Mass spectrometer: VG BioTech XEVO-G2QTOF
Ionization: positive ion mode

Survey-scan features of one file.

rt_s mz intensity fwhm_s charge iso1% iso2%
678 422.301 3.7e2 6 - - -
678 289.135 1.9e2 4 - - -
678 349.174 1.5e2 4 - - -
678 151.099 1.4e2 7 - - -
678 106.903 1.2e2 3 - - -
679 422.312 2.5e2 5 - - -
679 158.151 1.5e2 7 - - -
679 339.198 1.2e2 10 - - -
680 385.358 1.9e2 6 - - -
680 385.353 2.7e2 5 - - -
680 571.351 1.6e2 5 - - -
680 693.454 1.6e2 9 - - -
681 284.327 2.3e2 8 - - -
681 279.230 2.0e2 8 - - -
681 170.096 2.0e2 7 - - -
681 102.075 2.4e2 15 - - -
681 142.120 2.4e2 9 - - -
681 169.087 2.4e2 9 - - -
681 103.956 2.1e2 14 - - -
681 279.226 2.0e2 8 - - -
681 277.991 1.8e2 6 - - -
682 571.331 2.0e2 4 - - -
682 309.228 1.6e2 7 - - -
682 89.059 1.4e2 3 - - -
682 235.138 1.3e2 4 - - -
682 195.119 2.4e2 5 - - -
683 516.335 1.9e2 4 - - -
683 737.479 1.6e2 3 - - -
683 151.093 1.3e2 20 - - -
683 112.086 2.5e2 3 - - -
683 255.158 1.8e2 6 - - -
683 279.233 1.8e2 6 - - -
683 525.221 1.7e2 7 - - -
683 295.210 1.3e2 5 - - -
683 129.067 1.3e2 3 - - -
684 531.415 2.1e2 7 - - -
684 335.201 1.6e2 6 - - -
684 309.201 1.5e2 9 - - -
685 297.237 2.7e2 5 - - -
685 111.019 2.7e2 8 - - -
685 111.092 1.9e2 14 - - -
685 252.216 1.8e2 6 - - -
685 569.362 1.5e2 6 - - -
687 102.091 1.5e2 12 - - -
687 351.192 1.5e2 5 - - -
687 148.936 1.2e2 3 - - -
687 133.086 1.2e2 6 - - -
687 289.136 2.3e2 5 - - -
687 355.410 2.2e2 9 - - -
687 326.374 1.6e2 5 - - -
687 275.124 1.6e2 9 - - -
687 104.112 1.3e2 4 - - -
688 142.099 2.9e2 13 - - -
688 233.080 2.4e2 4 - - -
688 128.106 1.8e2 10 - - -
688 88.075 1.6e2 10 - - -
688 525.235 1.4e2 12 - - -
688 415.192 1.3e2 6 - - -
688 365.163 1.3e2 4 - - -
688 295.228 2.4e2 11 - - -
689 242.285 3.1e2 11 - - -
689 339.338 2.1e2 8 - - -
689 281.246 2.0e2 8 - - -
689 111.022 1.9e2 4 - - -
689 189.959 2.1e2 12 - - -
689 103.132 1.8e2 16 - - -
690 393.290 2.8e2 2 - - -
690 236.959 2.4e2 9 - - -
690 187.128 2.2e2 10 - - -
691 289.141 3.4e2 11 - - -
691 284.334 2.6e2 4 - - -
691 234.960 2.3e2 8 - - -
691 142.125 2.0e2 6 - - -
691 169.088 1.7e2 4 - - -
691 347.181 1.6e2 10 - - -
691 986.654 1.5e2 7 - - -
691 129.063 1.5e2 6 - - -
691 899.568 1.2e2 8 - - -
691 71.086 3.6e2 3 - - -
691 170.093 2.0e2 2 - - -
691 942.597 2.0e2 4 - - -
691 112.087 1.8e2 5 - - -
691 920.700 1.4e2 6 - - -
691 293.211 1.3e2 6 - - -
691 399.191 1.2e2 3 - - -
692 941.623 3.5e2 13 1 45 -
692 371.314 2.1e2 6 - - -
693 772.615 2.5e2 8 - - -
693 941.609 2.5e2 10 - - -
695 722.475 3.1e2 11 - - -
695 347.182 2.2e2 15 - - -
695 855.588 1.7e2 11 - - -
695 279.236 1.3e2 10 - - -
696 728.587 2.3e2 7 - - -
696 640.538 2.1e2 10 - - -
696 136.022 1.8e2 10 - - -
696 552.477 1.6e2 13 - - -
696 339.341 1.4e2 7 - - -
696 236.135 1.4e2 7 - - -
696 613.497 1.3e2 7 - - -
